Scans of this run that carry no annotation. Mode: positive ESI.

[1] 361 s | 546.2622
151.077 : 99,
153.057 : 45,
154.064 : 105,
169.088 : 77,
182.060 : 59,
197.084 : 999,
237.115 : 30,
335.190 : 365,
353.200 : 168,
546.261 : 64

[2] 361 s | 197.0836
55.056 : 17,
67.056 : 25,
71.051 : 13,
79.056 : 27,
80.064 : 21,
81.072 : 39,
83.051 : 12,
85.066 : 26,
91.056 : 26,
93.072 : 31,
95.051 : 15,
95.087 : 36,
99.046 : 15,
105.072 : 12,
107.051 : 21,
108.059 : 30,
109.066 : 40,
111.046 : 81,
113.062 : 45,
119.087 : 13,
121.067 : 19,
121.103 : 17,
123.082 : 95,
133.103 : 15,
136.054 : 88,
137.062 : 72,
139.041 : 27,
151.077 : 249,
154.065 : 356,
164.049 : 29,
167.036 : 19,
169.088 : 189,
174.988 : 12,
179.073 : 18,
182.060 : 172,
197.084 : 999

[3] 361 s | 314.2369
60.082 : 52,
69.072 : 40,
73.030 : 31,
85.030 : 999,
144.104 : 31,
153.129 : 51,
157.052 : 49,
255.163 : 104,
314.237 : 676

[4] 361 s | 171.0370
55.056 : 145,
69.071 : 32,
72.046 : 822,
78.999 : 149,
83.087 : 224,
88.954 : 38,
89.073 : 949,
89.941 : 40,
97.009 : 832,
102.015 : 34,
120.026 : 467,
125.963 : 36,
130.010 : 366,
130.968 : 44,
143.042 : 32,
148.020 : 999,
148.979 : 167,
171.037 : 81

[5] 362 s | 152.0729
88.006 : 101,
97.011 : 87,
110.062 : 921,
111.022 : 61,
111.046 : 39,
134.062 : 31,
152.073 : 999

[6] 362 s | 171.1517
55.056 : 115,
69.072 : 30,
72.046 : 614,
78.999 : 152,
83.087 : 178,
84.046 : 30,
88.954 : 36,
89.073 : 666,
89.942 : 66,
97.009 : 779,
102.015 : 30,
107.952 : 47,
120.026 : 381,
125.963 : 62,
130.010 : 366,
130.052 : 30,
130.968 : 83,
143.042 : 34,
148.021 : 923,
148.979 : 272,
171.152 : 999

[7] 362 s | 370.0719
69.072 : 32,
81.072 : 62,
93.059 : 63,
95.087 : 60,
108.046 : 62,
109.103 : 52,
120.046 : 58,
121.054 : 265,
124.041 : 90,
135.119 : 42,
138.057 : 185,
139.065 : 248,
147.119 : 67,
154.052 : 90,
156.068 : 32,
161.135 : 45,
171.001 : 43,
185.055 : 84,
186.025 : 999,
370.071 : 84

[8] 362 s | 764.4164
70.067 : 103,
81.072 : 78,
84.083 : 71,
85.030 : 62,
86.098 : 71,
91.056 : 43,
93.072 : 62,
95.087 : 78,
105.072 : 74,
107.087 : 54,
109.103 : 49,
119.087 : 78,
120.083 : 123,
131.087 : 56,
133.103 : 42,
141.020 : 42,
145.103 : 93,
147.119 : 56,
159.119 : 75,
161.135 : 40,
185.135 : 46,
199.151 : 53,
213.166 : 78,
227.183 : 46,
245.158 : 56,
319.246 : 52,
337.258 : 52,
355.268 : 999,
373.278 : 307,
391.289 : 126,
571.357 : 101,
585.333 : 133,
623.514 : 65,
729.384 : 62,
747.390 : 331,
764.405 : 142

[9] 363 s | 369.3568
67.056 : 46,
69.072 : 45,
81.072 : 90,
83.087 : 47,
93.059 : 67,
93.072 : 47,
95.087 : 90,
105.072 : 49,
107.088 : 48,
108.046 : 65,
109.103 : 98,
119.088 : 43,
120.046 : 44,
121.054 : 310,
121.103 : 31,
123.119 : 33,
124.041 : 91,
133.103 : 40,
135.119 : 61,
138.057 : 180,
139.065 : 242,
147.119 : 110,
149.134 : 34,
154.052 : 73,
156.068 : 30,
161.135 : 83,
171.001 : 43,
185.055 : 99,
186.025 : 999,
369.356 : 496

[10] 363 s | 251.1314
55.019 : 131,
59.051 : 195,
67.056 : 282,
67.999 : 124,
69.035 : 289,
79.056 : 454,
81.072 : 265,
83.051 : 274,
91.056 : 550,
93.072 : 335,
95.051 : 197,
97.066 : 140,
105.072 : 415,
107.051 : 573,
109.067 : 223,
111.046 : 574,
117.072 : 204,
119.051 : 275,
119.087 : 141,
121.067 : 268,
129.057 : 862,
129.072 : 199,
131.088 : 298,
133.067 : 710,
137.062 : 170,
145.103 : 262,
147.083 : 246,
155.088 : 232,
159.119 : 151,
169.103 : 228,
173.099 : 330,
187.114 : 337,
191.109 : 826,
215.110 : 504,
233.120 : 988,
251.130 : 999

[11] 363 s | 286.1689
55.056 : 48,
67.056 : 55,
68.102 : 87,
69.035 : 129,
69.072 : 100,
79.056 : 123,
83.051 : 75,
84.046 : 104,
91.056 : 147,
95.088 : 43,
105.072 : 131,
107.051 : 157,
111.046 : 284,
117.072 : 63,
119.088 : 68,
121.067 : 75,
123.082 : 99,
129.057 : 655,
130.052 : 235,
131.055 : 87,
131.087 : 118,
133.067 : 140,
145.103 : 160,
147.080 : 70,
155.087 : 43,
163.115 : 42,
169.104 : 59,
173.099 : 145,
187.115 : 95,
191.109 : 234,
215.110 : 122,
233.120 : 243,
251.131 : 999,
251.203 : 42,
269.141 : 207,
269.214 : 51

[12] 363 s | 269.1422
55.056 : 149,
57.072 : 173,
67.056 : 200,
69.035 : 239,
69.072 : 95,
71.087 : 172,
79.056 : 276,
81.072 : 218,
83.051 : 207,
91.056 : 264,
93.072 : 153,
95.051 : 147,
95.088 : 234,
97.067 : 109,
105.072 : 232,
107.051 : 342,
107.088 : 114,
111.046 : 432,
117.072 : 97,
119.088 : 122,
121.067 : 132,
121.104 : 110,
129.057 : 999,
131.088 : 281,
133.067 : 249,
145.103 : 337,
155.073 : 104,
155.088 : 118,
173.099 : 208,
187.114 : 217,
191.110 : 401,
215.109 : 265,
233.120 : 420,
251.131 : 553,
251.204 : 190,
269.141 : 158

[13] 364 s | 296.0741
65.040 : 155,
92.051 : 26,
93.035 : 118,
93.059 : 69,
94.067 : 32,
99.057 : 65,
108.046 : 204,
110.062 : 19,
134.062 : 414,
135.070 : 13,
136.078 : 141,
146.073 : 53,
147.081 : 30,
150.057 : 32,
152.072 : 16,
156.013 : 30,
160.089 : 80,
162.068 : 47,
176.029 : 16,
188.084 : 121,
189.092 : 18,
190.100 : 29,
194.041 : 54,
198.025 : 238,
230.095 : 15,
236.052 : 39,
296.074 : 999

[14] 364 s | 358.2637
55.056 : 22,
60.082 : 96,
67.056 : 123,
69.072 : 46,
79.056 : 15,
81.072 : 436,
83.087 : 20,
85.030 : 130,
95.087 : 445,
137.134 : 260,
144.104 : 28,
145.052 : 14,
155.145 : 127,
299.190 : 25,
358.263 : 999

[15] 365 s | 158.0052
78.999 : 107,
97.009 : 425,
106.994 : 243,
112.114 : 42,
120.026 : 38,
125.004 : 999,
130.010 : 46,
148.021 : 124

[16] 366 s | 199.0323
55.936 : 42,
74.098 : 214,
78.999 : 89,
97.009 : 229,
100.078 : 61,
106.994 : 395,
125.004 : 999,
128.953 : 67,
130.010 : 54,
146.963 : 58,
148.021 : 88,
158.005 : 435,
176.016 : 398

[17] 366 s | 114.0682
55.056 : 8,
58.067 : 6,
68.051 : 80,
69.071 : 11,
70.067 : 7,
72.046 : 16,
72.082 : 8,
72.939 : 30,
79.056 : 5,
83.087 : 6,
86.062 : 19,
86.073 : 115,
86.098 : 6,
90.950 : 14,
91.003 : 27,
96.083 : 6,
97.049 : 6,
100.008 : 10,
104.083 : 23,
114.068 : 999

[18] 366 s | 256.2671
55.056 : 25,
57.072 : 63,
65.040 : 18,
68.051 : 41,
69.071 : 13,
71.087 : 27,
74.062 : 27,
81.072 : 17,
83.087 : 24,
86.061 : 13,
88.078 : 91,
92.051 : 33,
93.039 : 15,
93.059 : 40,
95.087 : 19,
99.057 : 38,
102.093 : 50,
108.046 : 130,
109.050 : 15,
110.062 : 18,
116.109 : 14,
145.065 : 10,
147.081 : 16,
156.013 : 22,
157.017 : 13,
158.009 : 119,
160.089 : 28,
162.057 : 16,
188.085 : 28,
214.165 : 11,
215.089 : 12,
228.106 : 14,
231.138 : 14,
233.100 : 38,
256.267 : 999

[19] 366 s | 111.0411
56.966 : 32,
68.051 : 86,
77.015 : 34,
79.001 : 41,
82.054 : 45,
83.051 : 32,
83.062 : 137,
87.006 : 288,
88.006 : 999,
89.004 : 31,
96.011 : 32,
97.011 : 924,
99.016 : 89,
100.013 : 42,
106.017 : 66

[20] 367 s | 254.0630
65.040 : 52,
68.051 : 140,
92.051 : 186,
93.059 : 191,
94.067 : 32,
99.057 : 199,
107.062 : 31,
108.046 : 662,
110.062 : 71,
146.073 : 45,
147.081 : 153,
148.089 : 32,
156.013 : 999,
160.089 : 110,
188.084 : 134,
190.101 : 31,
254.063 : 963

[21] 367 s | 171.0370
55.056 : 119,
69.071 : 37,
72.046 : 590,
78.999 : 128,
83.087 : 156,
84.046 : 34,
89.073 : 673,
97.009 : 798,
120.025 : 432,
125.963 : 31,
130.010 : 386,
130.052 : 36,
130.968 : 58,
143.042 : 35,
148.020 : 999,
148.979 : 150,
171.037 : 82

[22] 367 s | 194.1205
58.067 : 171,
82.935 : 27,
107.051 : 70,
135.046 : 707,
141.972 : 66,
149.061 : 28,
170.975 : 68,
194.120 : 999

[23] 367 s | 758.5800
60.082 : 83,
71.075 : 34,
86.098 : 377,
125.002 : 240,
184.076 : 999,
758.578 : 592

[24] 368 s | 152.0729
88.006 : 104,
97.011 : 104,
110.062 : 937,
111.022 : 68,
111.046 : 35,
134.062 : 64,
152.073 : 999

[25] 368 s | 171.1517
55.056 : 115,
69.071 : 33,
72.046 : 539,
78.999 : 137,
83.087 : 187,
88.954 : 42,
89.073 : 688,
89.942 : 60,
97.009 : 832,
102.015 : 35,
107.952 : 63,
120.025 : 452,
125.963 : 63,
130.010 : 383,
130.968 : 94,
143.042 : 30,
148.020 : 999,
148.979 : 324,
171.151 : 957

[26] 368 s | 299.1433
55.056 : 9,
57.071 : 15,
69.072 : 12,
71.087 : 9,
81.071 : 17,
83.087 : 12,
95.087 : 17,
99.057 : 10,
108.046 : 15,
109.103 : 13,
133.103 : 10,
156.013 : 25,
194.099 : 19,
196.100 : 8,
197.110 : 27,
198.118 : 20,
211.088 : 15,
211.126 : 67,
212.133 : 67,
225.105 : 107,
226.113 : 8,
238.126 : 14,
239.120 : 47,
240.106 : 12,
240.127 : 35,
254.063 : 81,
254.120 : 34,
254.145 : 8,
256.124 : 16,
257.131 : 28,
271.148 : 175,
281.250 : 8,
282.116 : 16,
283.112 : 17,
284.118 : 41,
299.143 : 999

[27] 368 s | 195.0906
70.067 : 12,
79.056 : 23,
81.035 : 24,
81.072 : 23,
89.061 : 63,
93.072 : 26,
95.051 : 19,
107.088 : 15,
109.960 : 40,
110.073 : 67,
113.965 : 22,
125.062 : 18,
131.976 : 19,
133.088 : 25,
135.046 : 19,
135.119 : 23,
136.049 : 47,
137.098 : 19,
138.068 : 397,
171.962 : 21,
195.090 : 999

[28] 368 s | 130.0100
78.999 : 126,
84.046 : 386,
84.083 : 547,
85.009 : 40,
85.066 : 34,
97.009 : 999,
120.025 : 333

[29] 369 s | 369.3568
55.056 : 51,
57.071 : 61,
67.056 : 96,
69.072 : 85,
71.087 : 48,
79.056 : 39,
81.072 : 227,
83.087 : 85,
91.056 : 49,
93.072 : 90,
95.087 : 200,
97.103 : 60,
105.072 : 109,
107.087 : 66,
109.103 : 178,
111.119 : 25,
119.087 : 68,
121.103 : 70,
123.119 : 70,
133.103 : 89,
135.119 : 133,
137.134 : 26,
147.119 : 245,
149.134 : 73,
161.135 : 179,
175.151 : 72,
189.167 : 27,
201.167 : 27,
203.182 : 26,
215.182 : 36,
229.198 : 23,
233.229 : 24,
243.214 : 31,
257.229 : 24,
259.245 : 35,
369.356 : 999

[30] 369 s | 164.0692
65.887 : 57,
82.015 : 116,
100.026 : 999,
118.037 : 735,
120.083 : 85,
123.042 : 127,
136.078 : 115,
140.974 : 86,
140.984 : 152,
141.053 : 134,
146.083 : 145,
164.073 : 270

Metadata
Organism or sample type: Homo sapiens
Study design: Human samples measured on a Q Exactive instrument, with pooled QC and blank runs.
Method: Q Exactive
Study: data grenoble-08-06-2020-blabla
